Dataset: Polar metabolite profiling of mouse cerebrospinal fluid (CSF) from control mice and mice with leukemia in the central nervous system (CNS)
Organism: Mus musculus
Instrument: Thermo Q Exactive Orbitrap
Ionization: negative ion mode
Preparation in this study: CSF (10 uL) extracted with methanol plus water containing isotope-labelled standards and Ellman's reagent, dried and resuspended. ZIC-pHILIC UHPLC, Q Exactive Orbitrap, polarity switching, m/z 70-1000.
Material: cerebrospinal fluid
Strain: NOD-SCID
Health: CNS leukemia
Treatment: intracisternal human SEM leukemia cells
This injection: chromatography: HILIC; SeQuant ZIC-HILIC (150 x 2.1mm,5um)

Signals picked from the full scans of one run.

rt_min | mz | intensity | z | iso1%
3.78 | 299.042 | 5.7e5 | - | -
3.78 | 395.107 | 5.7e5 | - | -
3.78 | 258.004 | 5.5e5 | - | -
3.78 | 372.957 | 4.9e5 | - | -
3.81 | 823.916 | 4.9e6 | - | -
3.81 | 87.009 | 2.5e6 | - | -
3.81 | 127.004 | 2.3e6 | - | -
3.81 | 416.948 | 2.3e6 | - | -
3.81 | 395.180 | 1.7e6 | - | -
3.81 | 109.041 | 1.5e6 | - | -
3.81 | 112.012 | 9.2e5 | - | -
3.81 | 156.001 | 7.2e5 | - | -
3.81 | 323.982 | 6.1e5 | - | -
3.83 | 289.954 | 3.0e6 | - | -
3.83 | 212.965 | 2.9e6 | - | -
3.83 | 153.988 | 2.0e6 | - | -
3.83 | 185.961 | 1.9e6 | - | -
3.83 | 128.964 | 1.7e6 | - | -
3.83 | 257.873 | 9.9e5 | - | -
3.83 | 310.978 | 7.1e5 | - | -
3.83 | 620.953 | 6.9e5 | - | -
3.85 | 532.977 | 5.6e5 | - | -
3.86 | 136.004 | 2.2e6 | - | -
3.86 | 198.002 | 1.4e6 | - | -
3.86 | 255.063 | 1.3e6 | - | -
3.86 | 394.909 | 1.0e6 | - | -
3.86 | 322.989 | 8.0e5 | - | -
3.86 | 302.967 | 6.5e5 | - | -
3.88 | 395.023 | 6.2e5 | - | -
3.89 | 257.869 | 1.3e6 | - | -
3.91 | 150.990 | 2.2e6 | - | -
3.91 | 258.091 | 1.7e6 | - | -
3.91 | 171.015 | 1.6e6 | - | -
3.91 | 795.940 | 1.3e6 | - | -
3.94 | 394.901 | 1.2e6 | - | -
3.94 | 228.996 | 9.8e5 | - | -
3.96 | 259.963 | 9.1e5 | - | -
3.97 | 618.957 | 4.7e6 | - | -
3.97 | 243.985 | 1.2e6 | - | -
3.99 | 824.912 | 3.5e6 | - | -
3.99 | 155.967 | 2.5e6 | - | -
3.99 | 138.968 | 2.0e6 | - | -
3.99 | 151.051 | 1.6e6 | - | -
3.99 | 261.990 | 1.1e6 | - | -
4.02 | 200.013 | 2.0e6 | - | -
4.02 | 229.993 | 1.5e6 | - | -
4.02 | 383.952 | 1.3e6 | - | -
4.04 | 138.988 | 2.6e6 | - | -
4.04 | 154.003 | 2.5e6 | - | -
4.04 | 156.001 | 2.0e6 | - | -
4.04 | 394.909 | 1.4e6 | - | -
4.04 | 258.007 | 1.3e6 | - | -
4.04 | 108.004 | 1.0e6 | - | -
4.04 | 307.129 | 7.8e5 | - | -
4.06 | 619.960 | 1.1e6 | - | -
4.07 | 394.755 | 3.3e6 | - | -
4.07 | 262.983 | 2.3e6 | - | -
4.07 | 243.990 | 9.1e5 | - | -
4.09 | 258.977 | 1.3e6 | - | -
4.10 | 229.016 | 1.7e6 | - | -
4.10 | 394.886 | 1.4e6 | - | -
4.10 | 275.013 | 7.9e5 | - | -
4.12 | 395.181 | 2.8e6 | - | -
4.12 | 307.004 | 2.6e6 | - | -
4.12 | 201.021 | 2.4e6 | - | -
4.12 | 226.009 | 1.4e6 | - | -
4.15 | 156.959 | 3.8e6 | - | -
4.15 | 111.994 | 2.7e6 | - | -
4.15 | 184.023 | 1.3e6 | - | -
4.18 | 181.992 | 3.5e6 | - | -
4.18 | 202.987 | 2.1e6 | - | -
4.18 | 140.990 | 1.7e6 | - | -
4.18 | 178.988 | 1.4e6 | - | -
4.18 | 261.959 | 1.3e6 | - | -
4.20 | 228.008 | 1.5e6 | - | -
4.20 | 245.039 | 1.4e6 | - | -
4.20 | 205.974 | 1.3e6 | - | -
4.23 | 123.986 | 3.0e6 | - | -
4.23 | 139.985 | 2.5e6 | - | -
4.23 | 82.996 | 2.2e6 | - | -
4.23 | 395.015 | 2.0e6 | - | -
4.23 | 258.008 | 1.5e6 | - | -
4.23 | 322.989 | 9.9e5 | - | -
4.25 | 307.000 | 1.5e6 | - | -
4.26 | 394.753 | 3.8e6 | - | -
4.26 | 257.868 | 3.1e6 | - | -
4.26 | 395.941 | 2.1e6 | - | -
4.26 | 80.965 | 1.2e6 | - | -
4.28 | 153.989 | 3.0e6 | - | -
4.28 | 145.014 | 2.3e6 | - | -
4.28 | 306.962 | 2.3e6 | - | -
4.28 | 88.105 | 1.9e6 | - | -
4.28 | 286.972 | 1.0e6 | - | -
4.31 | 258.004 | 3.6e6 | - | -
4.31 | 395.008 | 3.6e6 | - | -
4.31 | 103.040 | 3.4e6 | - | -
4.31 | 257.956 | 2.6e6 | - | -
4.31 | 395.169 | 2.6e6 | - | -
4.31 | 262.983 | 2.4e6 | - | -
4.31 | 395.023 | 2.4e6 | - | -
4.31 | 122.007 | 2.1e6 | - | -
4.31 | 212.018 | 1.3e6 | - | -
4.31 | 275.012 | 9.2e5 | - | -
4.33 | 258.027 | 1.1e6 | - | -
4.33 | 383.952 | 1.1e6 | - | -
4.36 | 229.016 | 2.0e6 | - | -
4.36 | 233.986 | 1.5e6 | - | -
4.39 | 258.092 | 5.1e6 | - | -
4.39 | 201.021 | 3.6e6 | - | -
4.39 | 226.009 | 2.8e6 | - | -
4.39 | 184.023 | 2.8e6 | - | -
4.39 | 156.959 | 2.7e6 | - | -
4.39 | 243.985 | 1.7e6 | - | -
4.39 | 302.015 | 1.7e6 | - | -
4.39 | 309.993 | 1.3e6 | - | -
4.39 | 322.989 | 1.3e6 | - | -
4.41 | 395.175 | 4.7e6 | - | -
4.41 | 154.996 | 4.6e6 | - | -
4.41 | 124.987 | 3.8e6 | - | -
4.41 | 257.959 | 3.5e6 | - | -
4.41 | 205.974 | 2.4e6 | - | -
4.41 | 394.749 | 2.3e6 | - | -
4.41 | 200.013 | 2.1e6 | - | -
4.41 | 340.954 | 1.7e6 | - | -
4.44 | 257.956 | 2.8e6 | - | -
4.44 | 154.994 | 2.6e6 | - | -
4.44 | 214.995 | 2.6e6 | - | -
4.44 | 245.039 | 1.6e6 | - | -
4.47 | 212.984 | 3.5e6 | - | -
4.47 | 150.002 | 2.3e6 | - | -
4.47 | 244.008 | 2.0e6 | - | -
4.47 | 263.991 | 1.1e6 | - | -
4.49 | 394.762 | 3.5e6 | - | -
4.49 | 123.986 | 2.9e6 | - | -
4.49 | 155.976 | 2.3e6 | - | -
4.49 | 262.983 | 1.9e6 | - | -
4.52 | 177.979 | 4.6e6 | - | -
4.52 | 225.997 | 3.8e6 | - | -
4.52 | 198.002 | 3.3e6 | - | -
4.52 | 823.916 | 2.9e6 | - | -
4.52 | 395.023 | 2.2e6 | - | -
4.52 | 399.961 | 1.8e6 | - | -
4.54 | 257.868 | 2.3e6 | - | -
4.54 | 293.969 | 5.8e5 | - | -
4.55 | 174.002 | 3.9e6 | - | -
4.55 | 139.985 | 3.8e6 | - | -
4.55 | 232.993 | 3.5e6 | - | -
4.55 | 303.007 | 1.5e6 | - | -
4.55 | 307.130 | 1.3e6 | - | -
4.57 | 75.009 | 3.5e6 | - | -
4.57 | 233.977 | 2.3e6 | - | -
4.59 | 395.108 | 6.3e5 | - | -
4.60 | 168.984 | 4.5e6 | - | -
4.60 | 214.987 | 3.5e6 | - | -
4.60 | 156.001 | 2.7e6 | - | -
4.60 | 259.963 | 2.3e6 | - | -
4.60 | 233.986 | 2.2e6 | - | -
4.60 | 240.052 | 1.3e6 | - | -
4.62 | 795.940 | 4.3e6 | - | -
4.62 | 258.095 | 3.5e6 | - | -
4.62 | 111.994 | 3.0e6 | - | -
4.62 | 258.004 | 2.8e6 | - | -
4.62 | 291.957 | 1.9e6 | - | -
4.62 | 306.841 | 1.4e6 | - | -
4.62 | 76.748 | 1.1e6 | - | -
4.65 | 395.996 | 3.4e6 | - | -
4.65 | 123.056 | 3.0e6 | - | -
4.65 | 229.016 | 2.4e6 | - | -
4.65 | 226.009 | 2.2e6 | - | -
4.65 | 275.014 | 2.0e6 | - | -
4.65 | 243.990 | 1.1e6 | - | -
4.68 | 345.002 | 3.7e6 | - | -
4.68 | 257.943 | 1.8e6 | - | -
4.70 | 91.700 | 2.0e6 | - | -
4.70 | 78.906 | 2.0e6 | - | -
4.70 | 306.844 | 1.2e6 | - | -
4.73 | 791.017 | 3.6e6 | - | -
4.73 | 233.986 | 1.6e6 | - | -
4.76 | 164.018 | 5.0e6 | - | -
4.76 | 228.979 | 4.6e6 | - | -
4.76 | 228.008 | 2.3e6 | - | -
4.76 | 429.936 | 1.7e6 | - | -
4.78 | 214.995 | 2.8e6 | - | -
4.78 | 228.996 | 2.1e6 | - | -
4.78 | 302.015 | 1.6e6 | - | -
4.78 | 322.989 | 1.5e6 | - | -
4.78 | 233.977 | 1.1e6 | - | -
4.80 | 278.999 | 1.2e6 | - | -
4.81 | 258.094 | 4.9e6 | - | -
4.81 | 395.182 | 4.1e6 | - | -
4.81 | 123.986 | 3.1e6 | - | -
4.81 | 226.009 | 2.4e6 | - | -
4.81 | 178.987 | 2.3e6 | - | -
4.81 | 257.952 | 1.8e6 | - | -
4.81 | 259.963 | 1.7e6 | - | -
4.81 | 257.955 | 1.5e6 | - | -
4.84 | 154.995 | 3.7e6 | - | -
4.84 | 394.916 | 3.4e6 | - | -
4.84 | 262.983 | 3.2e6 | - | -
4.84 | 243.985 | 2.5e6 | - | -
4.86 | 306.967 | 4.7e6 | - | -
4.86 | 175.010 | 4.5e6 | - | -
4.86 | 88.105 | 2.7e6 | - | -
4.86 | 80.965 | 2.2e6 | - | -
4.86 | 241.974 | 1.6e6 | - | -
4.89 | 101.024 | 4.1e6 | - | -
4.89 | 75.009 | 4.0e6 | - | -
4.89 | 103.040 | 3.5e6 | - | -
4.89 | 112.987 | 3.3e6 | - | -
4.89 | 256.974 | 2.8e6 | - | -
4.89 | 139.023 | 2.7e6 | - | -
4.89 | 395.016 | 2.5e6 | - | -
4.89 | 310.977 | 2.5e6 | - | -
4.89 | 233.977 | 1.8e6 | - | -
4.89 | 258.999 | 1.5e6 | - | -
4.92 | 258.004 | 3.4e6 | - | -
4.94 | 111.994 | 2.9e6 | - | -
4.94 | 105.022 | 1.7e6 | - | -
4.97 | 138.989 | 4.7e6 | - | -
4.97 | 258.977 | 4.5e6 | - | -
4.97 | 262.983 | 4.2e6 | - | -
4.97 | 94.996 | 3.1e6 | - | -
4.97 | 87.009 | 3.1e6 | - | -
4.97 | 228.996 | 2.6e6 | - | -
4.97 | 174.099 | 2.2e6 | - | -
4.97 | 128.035 | 2.2e6 | - | -
4.99 | 322.989 | 1.8e6 | - | -
4.99 | 201.021 | 4.3e6 | - | -
5.01 | 275.013 | 1.3e6 | - | -
5.02 | 235.978 | 1.2e6 | - | -
5.04 | 261.600 | 1.6e6 | - | -
5.05 | 259.970 | 4.2e6 | - | -
5.05 | 234.970 | 3.0e6 | - | -
5.05 | 243.990 | 2.4e6 | - | -
5.05 | 323.982 | 1.5e6 | - | -
5.05 | 302.015 | 1.3e6 | - | -
5.07 | 353.975 | 4.8e6 | - | -
5.07 | 258.004 | 3.6e6 | - | -
5.07 | 178.987 | 3.2e6 | - | -
5.07 | 88.106 | 2.9e6 | - | -
5.07 | 156.996 | 2.3e6 | - | -
5.07 | 258.029 | 1.6e6 | - | -
5.10 | 228.979 | 5.0e6 | - | -
5.10 | 225.997 | 4.5e6 | - | -
5.10 | 262.989 | 3.9e6 | - | -
5.10 | 395.169 | 3.7e6 | - | -
5.10 | 164.989 | 3.0e6 | - | -
5.10 | 174.002 | 2.5e6 | - | -
5.10 | 259.963 | 2.2e6 | - | -
5.10 | 245.039 | 1.5e6 | - | -
5.10 | 232.978 | 1.1e6 | - | -
5.12 | 310.988 | 6.5e5 | - | -
5.13 | 258.092 | 4.7e6 | - | -
5.13 | 154.997 | 4.3e6 | - | -
5.13 | 394.916 | 3.6e6 | - | -
5.13 | 198.002 | 3.2e6 | - | -
5.13 | 395.942 | 2.9e6 | - | -
5.13 | 226.009 | 2.8e6 | - | -
5.13 | 261.989 | 2.2e6 | - | -
5.13 | 174.099 | 2.0e6 | - | -
5.13 | 322.989 | 1.8e6 | - | -
5.15 | 232.986 | 3.7e6 | - | -
5.15 | 94.996 | 1.7e6 | - | -
5.18 | 134.007 | 3.8e6 | - | -
5.18 | 244.008 | 2.6e6 | - | -
5.18 | 305.978 | 2.5e6 | - | -
5.18 | 123.986 | 2.0e6 | - | -
5.18 | 302.015 | 1.5e6 | - | -
5.18 | 303.007 | 1.5e6 | - | -
5.23 | 87.009 | 2.6e6 | - | -
5.23 | 229.016 | 2.1e6 | - | -
5.23 | 78.906 | 2.0e6 | - | -
5.26 | 309.993 | 1.7e6 | - | -
5.26 | 306.842 | 1.3e6 | - | -
5.29 | 257.873 | 4.2e6 | - | -
5.29 | 230.995 | 3.2e6 | - | -
5.29 | 396.934 | 3.0e6 | - | -
5.29 | 174.002 | 3.0e6 | - | -
5.29 | 229.993 | 2.8e6 | - | -
5.29 | 198.002 | 2.7e6 | - | -
5.29 | 173.007 | 2.3e6 | - | -
5.29 | 234.985 | 1.6e6 | - | -
5.29 | 141.985 | 1.5e6 | - | -
5.30 | 258.004 | 1.1e6 | - | -
5.31 | 394.752 | 4.5e6 | - | -
5.31 | 214.987 | 4.0e6 | - | -
5.31 | 120.999 | 2.4e6 | - | -
5.34 | 201.002 | 5.1e6 | - | -
5.34 | 154.996 | 4.4e6 | - | -
5.36 | 270.997 | 3.7e6 | - | -
5.38 | 395.016 | 2.4e6 | - | -
5.39 | 257.869 | 4.7e6 | - | -
5.39 | 225.997 | 4.6e6 | - | -
5.39 | 278.984 | 4.5e6 | - | -
5.41 | 395.053 | 1.6e6 | - | -
5.42 | 257.959 | 4.1e6 | - | -
5.42 | 123.986 | 3.3e6 | - | -
5.42 | 177.979 | 3.1e6 | - | -
5.42 | 164.989 | 2.8e6 | - | -
5.42 | 348.012 | 2.5e6 | - | -
5.42 | 201.021 | 2.0e6 | - | -
5.44 | 306.971 | 1.8e6 | - | -
5.44 | 256.974 | 3.9e6 | - | -
5.44 | 214.995 | 3.0e6 | - | -
5.44 | 350.987 | 2.9e6 | - | -
5.44 | 228.996 | 2.5e6 | - | -
5.44 | 243.990 | 2.2e6 | - | -
5.44 | 228.008 | 2.0e6 | - | -
5.44 | 156.002 | 1.7e6 | - | -
5.44 | 305.978 | 1.6e6 | - | -
5.46 | 261.592 | 1.4e6 | - | -
5.47 | 153.988 | 2.5e6 | - | -
5.47 | 245.039 | 1.6e6 | - | -
5.50 | 310.977 | 2.2e6 | - | -
5.50 | 259.963 | 1.5e6 | - | -
5.52 | 306.842 | 8.9e5 | - | -
5.52 | 395.171 | 5.0e6 | - | -
5.52 | 258.004 | 3.3e6 | - | -
5.55 | 175.010 | 4.1e6 | - | -
5.55 | 257.956 | 2.0e6 | - | -
5.55 | 94.996 | 1.9e6 | - | -
5.55 | 258.011 | 1.8e6 | - | -
5.58 | 257.938 | 1.4e6 | - | -
5.60 | 212.984 | 3.5e6 | - | -
5.60 | 88.106 | 3.5e6 | - | -
5.60 | 322.989 | 2.9e6 | - | -
5.60 | 164.989 | 2.5e6 | - | -
5.60 | 228.996 | 2.4e6 | - | -
5.60 | 214.995 | 2.2e6 | - | -
5.60 | 170.992 | 2.2e6 | - | -
5.60 | 243.985 | 1.8e6 | - | -
5.62 | 395.055 | 2.0e6 | - | -
5.63 | 262.983 | 3.9e6 | - | -
5.63 | 112.987 | 3.6e6 | - | -
5.63 | 394.916 | 3.5e6 | - | -
5.63 | 134.007 | 3.0e6 | - | -
5.63 | 88.107 | 3.0e6 | - | -
5.66 | 174.002 | 3.0e6 | - | -
5.66 | 258.999 | 1.6e6 | - | -
5.68 | 87.995 | 4.8e6 | - | -
5.68 | 258.091 | 4.6e6 | - | -
5.68 | 201.021 | 3.3e6 | - | -
5.68 | 234.970 | 2.1e6 | - | -
5.68 | 88.108 | 2.1e6 | - | -
5.70 | 395.016 | 2.4e6 | - | -
5.71 | 257.873 | 4.3e6 | - | -
5.71 | 177.979 | 2.5e6 | - | -
5.71 | 198.002 | 2.3e6 | - | -
5.71 | 261.989 | 2.3e6 | - | -
5.71 | 588.040 | 2.1e6 | - | -
5.71 | 258.008 | 1.9e6 | - | -
5.73 | 154.996 | 5.0e6 | - | -
5.73 | 198.015 | 4.8e6 | - | -
5.73 | 124.987 | 3.4e6 | - | -
5.73 | 257.959 | 2.6e6 | - | -
5.73 | 244.008 | 1.6e6 | - | -
5.76 | 322.989 | 2.4e6 | - | -
5.76 | 270.043 | 2.2e6 | - | -
5.76 | 561.992 | 1.6e6 | - | -
5.76 | 689.027 | 1.5e6 | - | -
5.76 | 399.960 | 1.3e6 | - | -
5.79 | 395.054 | 1.6e6 | - | -
5.79 | 82.996 | 1.2e6 | - | -
5.81 | 394.762 | 3.4e6 | - | -
5.83 | 395.183 | 2.0e6 | - | -
5.83 | 395.031 | 1.1e6 | - | -
5.84 | 278.998 | 1.6e6 | - | -
5.84 | 259.046 | 1.3e6 | - | -
5.84 | 394.878 | 1.3e6 | - | -
5.84 | 348.012 | 1.3e6 | - | -
5.84 | 108.004 | 9.9e5 | - | -
5.84 | 307.127 | 8.2e5 | - | -
5.84 | 275.041 | 6.9e5 | - | -
5.87 | 80.965 | 3.3e6 | - | -
5.87 | 306.055 | 1.8e6 | - | -
5.87 | 94.996 | 1.3e6 | - | -
5.89 | 416.947 | 2.3e6 | - | -
5.89 | 241.036 | 1.9e6 | - | -
5.89 | 258.094 | 8.7e5 | - | -
5.89 | 309.993 | 6.5e5 | - | -
5.92 | 247.063 | 4.5e6 | - | -
5.92 | 94.981 | 3.9e6 | - | -
5.92 | 243.990 | 9.7e5 | - | -
5.92 | 270.062 | 8.7e5 | - | -
5.92 | 594.979 | 5.7e5 | - | -
5.94 | 335.017 | 1.3e6 | - | -
5.94 | 323.981 | 9.0e5 | - | -
5.94 | 395.023 | 7.5e5 | - | -
5.95 | 245.030 | 3.0e6 | - | -
5.95 | 197.977 | 2.4e6 | - | -
5.95 | 319.003 | 1.8e6 | - | -
5.95 | 88.107 | 9.4e5 | - | -
5.95 | 274.000 | 6.4e5 | - | -
5.97 | 130.087 | 1.5e6 | - | -
5.97 | 136.040 | 1.4e6 | - | -
5.97 | 246.067 | 1.3e6 | - | -
5.97 | 146.046 | 8.9e5 | - | -
6.00 | 625.952 | 2.4e6 | - | -
6.00 | 201.992 | 1.4e6 | - | -
6.03 | 123.056 | 1.1e6 | - | -
